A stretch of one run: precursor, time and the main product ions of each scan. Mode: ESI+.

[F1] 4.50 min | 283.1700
# Peak m/z	abundance %
107.0494	100
108.0500	22
123.1152	19
125.1441	10
133.0715	21
179.0578	20
180.0750	26
181.1180	18
189.1249	65
190.1301	21
191.1437	21
223.1629	16
225.9670	14
273.0943	24
273.9467	16

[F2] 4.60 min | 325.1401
# Peak m/z	abundance %
93.0721	9
107.0482	17
120.0524	9
133.0252	7
137.0595	7
143.0443	7
149.1336	9
153.0533	19
177.0560	13
178.0603	34
179.0637	7
181.1255	7
198.0259	6
202.1021	7
207.1301	7
255.0957	8
261.1861	8
267.2609	10
281.1407	9
289.1793	7
323.1745	6
325.1443	100

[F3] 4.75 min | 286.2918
# Peak m/z	abundance %
103.1224	2
121.0980	2
137.1332	2
176.0878	2
226.1501	1
240.1606	2
240.2309	100
241.2350	14
242.2337	1
249.1521	1
251.1987	2
284.1460	1
286.2926	26

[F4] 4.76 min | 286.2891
# Peak m/z	abundance %
156.1704	1
165.0446	1
179.0322	1
183.1663	2
183.1827	1
184.8608	1
199.0968	1
205.1910	1
240.2308	100
241.2332	14
242.2344	2
244.9836	1
245.0726	1
245.0981	1
249.1844	1
255.1084	1
275.1157	1
286.2918	36

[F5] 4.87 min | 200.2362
# Peak m/z	abundance %
156.9821	11
200.2366	100

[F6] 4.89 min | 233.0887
# Peak m/z	abundance %
93.0677	100
105.0721	81
146.0233	65
167.0447	63
213.1634	62

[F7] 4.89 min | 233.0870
# Peak m/z	abundance %
86.0958	100
98.9853	25
131.9733	38
143.0792	31
170.9573	14
175.0043	23
175.0332	21
203.0541	36
212.9963	16
228.9498	25

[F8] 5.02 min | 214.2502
# Peak m/z	abundance %
173.1106	100

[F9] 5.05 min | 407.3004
# Peak m/z	abundance %
99.0793	68
99.9872	26
109.0635	23
115.0784	27
157.1206	100
158.1300	20
159.1160	24
215.1635	24
216.1570	17
217.1468	18
234.1671	15
265.1317	30
269.1244	20
277.0924	21
282.2760	10
291.2165	19
351.1381	21
382.1951	29
387.2458	18
405.2603	20
407.3054	90

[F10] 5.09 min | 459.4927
# Peak m/z	abundance %
99.0772	2
100.0501	2
105.0686	2
107.0826	2
119.0466	1
133.0967	2
167.0673	1
183.1086	1
230.2476	100
231.2512	20
256.1696	2
284.0557	2
289.9055	1
299.1330	2
311.2388	2
338.3079	1
367.1680	3
403.1422	2
416.6797	6
422.2880	2
443.3007	2
459.4867	29

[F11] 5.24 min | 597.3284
# Peak m/z	abundance %
95.0898	9
121.1054	12
123.0439	6
131.0618	6
177.1127	10
189.1045	7
200.1157	7
204.1394	8
227.1166	9
233.1733	7
243.0351	7
243.1142	6
311.1244	12
330.1433	8
333.2040	9
335.2561	11
408.2884	10
409.2186	16
419.1963	7
437.2172	13
563.3677	10
597.3285	100

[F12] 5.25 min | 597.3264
# Peak m/z	abundance %
95.0540	5
113.0592	5
190.1109	5
193.0845	7
195.1334	4
197.0927	5
201.1243	5
239.1106	5
239.1723	5
249.0661	6
269.2061	5
289.1934	6
311.1210	26
348.2258	4
357.1879	5
385.1281	5
409.2177	7
423.2356	7
425.2628	5
429.2480	5
509.2236	6
597.3262	100

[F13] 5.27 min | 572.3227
# Peak m/z	abundance %
113.0594	9
117.0731	9
120.9566	16
133.0862	9
178.1192	8
189.1082	19
225.1496	8
227.1279	36
245.1380	11
275.1967	11
289.1412	100
290.1472	17
291.1372	11
307.1671	9
369.2214	19
370.2293	9
384.2451	10
387.2338	52
415.2281	32
531.0085	10
539.3293	11
557.3370	40

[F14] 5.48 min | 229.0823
# Peak m/z	abundance %
105.0340	10
151.0398	21
168.0591	3
189.1240	4
204.9676	4
229.0847	100

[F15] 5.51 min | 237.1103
# Peak m/z	abundance %
105.0688	23
119.0497	100
120.0487	22
163.0424	28
237.1090	91

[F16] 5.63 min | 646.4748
# Peak m/z	abundance %
133.0852	44
171.1020	21
177.1066	20
179.1454	23
193.1311	24
233.1265	31
233.2066	21
251.1798	21
259.1581	25
289.1075	22
308.1351	29
359.1487	20
381.1978	19
389.2507	23
416.2358	19
423.3013	19
433.2522	19
458.2430	32
591.3629	24
610.4157	21
629.4987	19
646.4710	100

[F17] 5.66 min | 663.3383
# Peak m/z	abundance %
97.0261	10
165.0816	10
167.1075	13
177.1191	30
227.1345	10
249.1019	15
280.2687	13
302.1060	15
303.1641	10
437.2630	12
448.2827	11
467.3255	10
473.2383	11
475.2366	17
539.1136	12
577.3564	10
582.3079	13
617.4447	10
660.3646	17
661.3115	14
661.4213	14
663.3332	100

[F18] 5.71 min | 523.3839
# Peak m/z	abundance %
91.0513	16
99.0798	26
104.1054	36
157.0981	16
157.1212	45
161.0983	18
175.1108	17
175.1283	37
184.0706	66
193.0959	20
216.1666	16
241.1165	18
258.1058	21
259.1743	18
283.1690	18
293.2059	21
355.1747	14
367.2827	15
487.3190	32
504.3595	17
520.3422	100
521.3336	48

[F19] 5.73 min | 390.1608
# Peak m/z	abundance %
93.0682	18
149.0237	34
167.0679	32
169.0867	17
220.2070	26
225.1510	27
243.1630	50
244.1507	32
269.1693	19
269.2439	100
287.1831	67
288.1896	20
291.2023	22
295.2242	33
305.1926	37
343.1920	24
367.1463	75
368.1599	33
369.1513	29
385.1511	74
386.1489	30
387.1915	24

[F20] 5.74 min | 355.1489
# Peak m/z	abundance %
103.0376	54
113.0762	55
135.0769	25
171.0150	41
181.0847	46
183.1434	33
189.1653	55
199.1204	26
201.1388	41
230.1349	48
263.2278	100
268.2469	51
282.2750	76
303.2308	56
331.1886	16
331.2950	38
332.1927	65
332.2961	23
337.2284	55
337.2837	46
353.2952	44

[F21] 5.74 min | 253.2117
# Peak m/z	abundance %
81.0699	15
95.0820	32
97.1047	41
110.1072	22
111.1182	21
125.0571	21
125.1299	14
128.0750	22
147.1184	5
165.1318	32
229.0508	25
235.1685	9
235.2038	100
236.1307	16
236.2179	18
247.1077	22

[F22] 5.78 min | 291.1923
# Peak m/z	abundance %
152.9992	12
163.1447	10
166.1008	15
177.1378	9
201.1643	14
228.2060	9
247.1588	11
255.2289	11
257.2123	13
261.1844	14
264.8617	9
275.1986	19
289.1345	26
291.1914	100

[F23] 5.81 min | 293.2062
# Peak m/z	abundance %
107.0766	20
125.0923	51
150.0256	41
173.0920	12
194.9458	18
215.1491	46
235.2078	62
245.9990	38
257.2060	100
275.1954	62
277.2156	53
291.1991	47

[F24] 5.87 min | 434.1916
# Peak m/z	abundance %
107.0790	13
123.0409	12
125.0918	13
223.1281	15
225.1524	32
229.1395	11
243.1541	13
261.1701	19
287.1916	20
306.2157	11
313.2038	18
331.2177	28
332.2260	23
349.2284	11
355.2119	12
393.1564	51
411.1723	100
412.1763	11
413.1881	14
417.2122	14
418.2900	12
429.1826	33

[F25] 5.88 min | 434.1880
# Peak m/z	abundance %
197.0937	7
227.1236	9
241.1559	8
245.1983	9
259.1633	11
279.2302	7
287.1895	15
288.1918	7
293.2037	8
297.2448	14
329.1133	9
331.2191	13
368.9570	8
377.2022	9
389.3210	8
393.1610	30
393.3649	7
394.1697	20
411.1721	100
412.1830	19
413.1709	14
429.1793	29

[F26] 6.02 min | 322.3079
# Peak m/z	abundance %
74.9149	14
197.1603	10
205.1026	13
209.1097	8
245.2284	13
263.2421	13
265.2518	12
307.1617	7
318.2919	9
320.1650	9
320.7926	14
322.3091	100

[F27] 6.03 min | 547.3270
# Peak m/z	abundance %
101.0657	17
133.0826	29
134.0878	26
175.1326	20
177.1086	23
205.1196	21
211.1287	24
221.1585	17
237.1789	18
239.1486	28
283.1721	18
323.2572	25
325.2245	18
357.2336	23
358.2557	25
384.2566	18
407.3354	100
408.3367	35
447.3014	21
451.3567	17
468.4050	26
516.3514	19

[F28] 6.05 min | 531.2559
# Peak m/z	abundance %
111.0776	7
123.0802	7
165.0908	8
171.0307	10
199.1508	7
219.1349	7
227.1339	14
246.1517	11
255.0638	8
272.1548	9
306.1710	7
325.2121	9
375.2237	7
387.2411	7
411.3032	8
437.1891	9
499.3277	7
515.3696	10
528.2285	9
529.3001	8
529.3351	13
531.2563	100

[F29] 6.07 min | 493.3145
# Peak m/z	abundance %
151.0697	7
153.0720	7
166.0895	11
171.0693	5
177.1037	5
185.1501	6
215.0768	5
261.1422	6
305.2150	5
333.1940	5
357.2759	5
361.1429	5
366.2111	7
400.2136	5
429.2601	6
441.3326	9
457.3192	5
475.2192	7
477.2471	6
491.2151	5
491.3053	5
493.3138	100

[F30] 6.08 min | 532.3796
# Peak m/z	abundance %
85.1002	16
89.0614	21
133.0852	23
142.9418	14
165.0963	14
173.1137	12
177.1115	14
183.1068	15
187.1421	18
191.1665	14
213.2177	14
221.1363	23
235.1281	18
239.1576	15
257.0867	16
283.1823	13
451.3640	100
452.3632	77
471.3360	11
515.3766	31
529.3990	19
532.3875	52

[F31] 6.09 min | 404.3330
# Peak m/z	abundance %
97.0598	2
109.1048	2
111.1079	1
133.1038	2
163.0847	2
185.1600	2
229.1077	1
260.1316	1
275.1947	1
283.2617	100
284.2655	28
285.2734	1
286.2634	1
311.1504	1
353.1285	1
381.1604	1
402.2220	1
402.3070	1
402.3573	36
404.3357	37

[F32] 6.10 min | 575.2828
# Peak m/z	abundance %
115.0774	2
133.0841	2
149.0231	3
150.0191	2
169.1919	1
177.1099	4
193.0447	8
193.1162	1
195.0573	2
220.0655	1
227.1246	2
277.2153	1
309.1219	2
327.1945	2
341.0688	2
385.0809	2
455.3356	5
456.3399	1
495.3229	2
496.3816	2
573.3637	2
575.2835	100

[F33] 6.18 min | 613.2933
# Peak m/z	abundance %
133.0867	13
134.0859	5
177.1107	5
207.0540	5
221.1398	10
233.0712	28
234.8742	5
259.0869	6
265.1626	6
281.1454	5
287.1413	5
287.1987	5
317.2014	6
355.2147	5
375.2353	7
428.3276	6
517.3760	8
518.3859	8
533.3407	26
534.3527	8
611.4151	5
613.2941	100

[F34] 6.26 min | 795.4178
# Peak m/z	abundance %
133.0790	1
166.0867	1
177.1091	3
254.1903	1
255.2258	1
310.2554	1
391.1714	1
631.4261	1
675.4610	10
676.4711	3
677.4808	1
693.4757	4
694.4765	9
695.4811	9
696.4824	2
697.4894	1
715.5206	3
716.5321	1
793.4362	1
793.5181	1
793.5571	1
795.4137	100

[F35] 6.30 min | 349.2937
# Peak m/z	abundance %
89.0572	34
94.0731	34
107.0872	18
121.0984	22
133.0832	100
151.0974	23
177.1084	24
180.0318	23
191.0978	15
195.1224	54
227.1970	28
228.2041	32
243.2438	23
263.0793	24
293.1548	25
303.1582	6

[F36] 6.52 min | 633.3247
# Peak m/z	abundance %
89.0611	3
107.0731	4
121.0643	3
133.0839	9
168.1079	3
177.1077	3
178.1092	3
221.1481	5
239.0939	3
247.2008	3
255.1570	3
265.1046	6
283.2613	9
309.1923	4
395.2806	3
419.2303	3
513.3752	13
514.3814	4
515.3859	4
553.3701	9
631.4035	5
633.3259	100

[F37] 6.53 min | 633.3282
# Peak m/z	abundance %
89.0614	3
133.0899	5
137.0564	3
144.0770	3
177.1098	10
183.2110	2
221.1437	4
247.1515	5
247.2059	4
283.2647	4
309.1924	2
325.1573	3
454.2542	3
513.3758	11
514.3903	4
530.3242	3
553.3703	4
553.4325	8
617.4155	4
631.3926	2
631.4329	4
633.3279	100

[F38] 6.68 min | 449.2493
# Peak m/z	abundance %
135.1036	5
153.1230	4
203.1051	4
209.0731	3
215.1297	4
225.0949	4
245.0763	3
285.1754	2
289.2223	5
309.0660	3
325.2656	5
350.3153	3
369.2968	100
370.1045	3
370.1429	3
370.3044	17
371.0202	3
371.3040	5
388.2842	3
388.9626	3
431.3179	4
449.2467	15

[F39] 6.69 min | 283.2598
# Peak m/z	abundance %
97.1033	21
107.0841	13
111.1138	18
156.1431	11
167.1441	10
173.1520	19
183.1346	12
235.2331	8
237.0913	4
248.1799	16
264.2429	8
267.2307	17
283.2608	100

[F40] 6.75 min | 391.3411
# Peak m/z	abundance %
89.0569	21
90.0607	16
93.0691	22
106.0513	19
120.0933	33
123.1153	20
125.0954	24
151.0931	23
167.0822	10
171.1144	23
173.1273	16
177.1007	21
195.1203	83
253.0210	20
285.2696	20
303.2931	14
311.2058	23
312.9325	16
329.3142	18
347.3107	28
375.1581	13
391.3365	100

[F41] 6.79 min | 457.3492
# Peak m/z	abundance %
95.0902	12
123.1172	15
135.0834	9
151.1437	10
152.0576	9
159.0490	6
235.1728	8
242.1325	7
327.1746	5
329.2423	9
369.3044	7
371.2270	8
396.3729	7
397.1864	9
415.2516	7
436.2156	7
455.3193	25
457.3557	100

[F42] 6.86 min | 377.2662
# Peak m/z	abundance %
99.0398	7
118.0898	20
183.2137	23
195.1182	63
233.1593	12
275.1889	10
280.1836	16
281.0785	15
317.2369	13
375.2955	17
377.2612	100

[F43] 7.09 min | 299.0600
# Peak m/z	abundance %
85.0686	6
95.0862	18
111.0442	12
144.1073	6
157.1202	12
162.1434	17
167.1462	13
255.2270	11
256.2654	22
263.2396	8
266.0243	8
266.9941	14
281.0455	7
281.2364	17
282.0444	9
283.0316	11
283.0511	10
284.0301	17
285.0485	12
297.2899	10
299.0603	100

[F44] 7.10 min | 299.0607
# Peak m/z	abundance %
85.0494	7
95.0875	10
115.0718	4
151.1443	5
223.0202	7
225.0403	7
228.9937	7
247.1717	5
248.9882	11
255.1175	5
256.2755	10
257.2730	10
258.2712	5
266.0118	7
266.9948	16
267.9985	5
281.0512	12
282.0649	7
283.0291	17
284.0440	6
297.1466	6
299.0639	100

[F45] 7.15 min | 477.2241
# Peak m/z	abundance %
145.1268	8
147.0503	8
174.0519	7
178.0826	6
223.0458	8
251.0454	23
271.1517	6
279.0614	14
283.1700	15
283.2639	11
307.1098	12
329.2224	6
329.2832	6
350.7671	6
358.2947	5
363.1761	30
364.1691	5
419.2417	6
443.3507	6
463.2690	9
475.2972	17
477.2218	100

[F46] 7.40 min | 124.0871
# Peak m/z	abundance %
107.0602	7
124.0873	100

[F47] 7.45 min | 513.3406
# Peak m/z	abundance %
125.0975	3
139.0714	3
141.0329	4
179.0665	3
217.0520	3
221.1341	4
233.0462	3
241.1023	5
275.1103	8
279.2285	3
283.2751	5
284.2619	4
311.2945	9
312.3105	3
381.3489	3
399.2094	3
410.2854	3
456.2482	4
494.4840	4
510.4262	3
511.3401	3
513.3420	100

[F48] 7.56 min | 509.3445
# Peak m/z	abundance %
89.0615	3
92.0559	2
93.0659	2
117.0930	3
133.0840	6
134.0841	2
177.1023	3
195.1224	2
203.1845	2
234.1138	1
257.2459	4
283.1709	2
300.2931	3
343.3146	2
449.2510	2
449.3908	2
491.3752	2
493.4071	31
494.4124	8
507.2434	2
507.3297	5
509.3443	100

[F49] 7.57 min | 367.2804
# Peak m/z	abundance %
93.0678	2
139.1147	3
159.1135	2
177.1568	2
179.0652	3
193.0781	2
197.1525	2
223.0829	2
263.2668	3
281.1258	1
323.2703	2
325.2641	1
333.2658	2
349.3041	3
350.2857	1
351.2976	2
365.1859	2
365.2607	7
365.3051	2
365.3392	1
367.2797	100

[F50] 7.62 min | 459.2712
# Peak m/z	abundance %
83.0837	1
89.0550	2
129.0908	3
140.0659	2
186.1159	2
193.1569	2
195.0883	2
203.1185	2
239.1944	2
239.2397	2
255.1292	2
265.2604	2
273.2564	2
289.2482	2
315.1567	5
331.1526	1
333.1390	3
334.1273	2
424.3771	2
456.2729	6
457.2878	61
459.2709	100

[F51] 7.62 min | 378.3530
# Peak m/z	abundance %
95.0871	11
107.0733	16
107.0867	13
133.0847	28
141.1643	10
150.1651	7
151.0974	59
155.1752	7
161.0987	13
179.0541	9
179.1059	23
185.1191	15
223.0947	6
268.2666	7
285.2634	3
299.2969	21
317.3018	7
341.3011	12
357.1867	12
359.3185	5
361.3300	100
362.3504	19

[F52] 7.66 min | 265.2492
# Peak m/z	abundance %
97.0667	5
99.0809	6
121.1039	14
124.0847	4
135.1143	7
137.1299	6
151.1466	4
191.1725	6
205.1889	5
209.1146	5
247.2410	28
248.2392	9
265.2518	100

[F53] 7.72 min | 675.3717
# Peak m/z	abundance %
199.0932	1
239.0878	2
239.2355	1
282.2532	1
287.1422	1
311.2891	3
313.2766	1
315.2300	1
335.1975	1
342.1871	1
418.2396	1
483.3708	1
490.3176	1
555.4245	5
556.4321	3
557.4517	2
571.4064	1
595.4210	2
595.4763	2
671.9400	2
673.4338	5
675.3717	100

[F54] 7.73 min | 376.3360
# Peak m/z	abundance %
95.0877	9
111.0845	13
118.0845	11
123.1171	16
137.0908	7
167.1702	14
173.1259	13
245.2549	9
249.2663	11
267.2719	25
268.2739	18
285.2865	7
286.2913	3
289.2491	4
290.1489	6
333.9162	5
341.3055	99
342.3058	13
357.2945	7
359.3137	100
360.3173	33
361.3304	9

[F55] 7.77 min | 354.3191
# Peak m/z	abundance %
89.0390	3
99.0768	4
100.0757	4
109.1007	4
114.0619	4
114.0806	4
117.0728	3
118.0825	4
131.0889	7
147.0784	4
230.1418	5
252.2818	3
313.2911	17
314.2908	6
322.1097	3
331.3019	100
332.3052	31
333.3010	8
349.3061	7
350.3137	9
352.2572	4
354.3179	81

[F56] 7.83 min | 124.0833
# Peak m/z	abundance %
123.0926	15
124.0366	5
124.0867	100

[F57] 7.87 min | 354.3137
# Peak m/z	abundance %
95.0844	4
96.0158	5
99.0633	5
104.0433	9
109.1025	5
118.0263	6
123.1160	7
132.0908	5
135.0843	6
147.0825	4
199.0921	6
211.0461	6
231.1726	5
293.1012	7
295.2862	6
299.2640	6
313.2950	9
314.2916	10
331.3028	100
332.3089	13
349.3187	7
350.3128	4

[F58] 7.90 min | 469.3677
# Peak m/z	abundance %
158.1121	12
163.1454	20
175.1454	46
177.1593	14
187.1470	19
188.1458	12
189.1627	15
191.1778	29
201.1620	25
203.1796	49
207.1745	27
234.1960	15
247.1690	17
249.1854	17
292.2675	12
297.2459	12
391.3398	14
392.3406	22
451.3651	54
452.3680	24
453.3700	21
469.3705	100

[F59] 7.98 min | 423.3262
# Peak m/z	abundance %
111.0707	9
121.0986	6
191.1007	4
203.1765	9
205.1911	3
211.1089	7
217.1974	5
220.2122	8
231.1752	7
235.1578	5
241.1454	9
279.1977	11
285.1851	10
306.1334	9
352.9601	2
360.0511	7
365.1141	5
382.1198	3
421.2321	12
423.3233	100

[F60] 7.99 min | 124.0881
# Peak m/z	abundance %
123.0897	7
124.0362	10
124.0864	100

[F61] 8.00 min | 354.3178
# Peak m/z	abundance %
77.0023	5
101.0440	4
117.0724	8
121.0685	5
131.0914	6
141.1104	4
163.1128	4
185.1285	4
237.1025	4
253.2826	4
284.2896	10
284.3004	12
296.2803	6
313.2878	23
314.2859	5
331.3039	100
332.3022	26
333.3002	11
339.3292	5
349.3073	4
352.3424	4
354.3172	82

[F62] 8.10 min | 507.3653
# Peak m/z	abundance %
92.0601	5
102.0710	3
140.0692	3
151.1144	4
167.1044	4
207.0912	3
225.0589	2
227.1947	3
251.1298	5
267.2578	3
277.1445	4
307.1847	4
311.2975	27
312.2920	7
313.2693	11
408.3115	3
423.3129	2
450.3112	3
451.3230	5
504.3716	6
505.3907	6
507.3647	100

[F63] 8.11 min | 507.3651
# Peak m/z	abundance %
80.9510	4
109.0963	4
134.0655	4
147.1170	3
195.1026	3
207.1369	3
211.0961	3
223.1298	4
225.1406	3
255.1274	4
256.0101	3
282.2812	3
311.2984	8
313.2744	3
317.1571	3
384.3122	4
416.2534	3
466.2679	4
469.3653	4
505.3390	8
505.3943	7
507.3658	100

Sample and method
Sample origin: Homo sapiens
MS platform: maXis
Preparation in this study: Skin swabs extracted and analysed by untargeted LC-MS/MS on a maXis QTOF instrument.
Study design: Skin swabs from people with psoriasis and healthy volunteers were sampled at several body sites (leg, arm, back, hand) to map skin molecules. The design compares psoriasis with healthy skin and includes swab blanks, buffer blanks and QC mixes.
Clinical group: healthy
Material: skin swab
Data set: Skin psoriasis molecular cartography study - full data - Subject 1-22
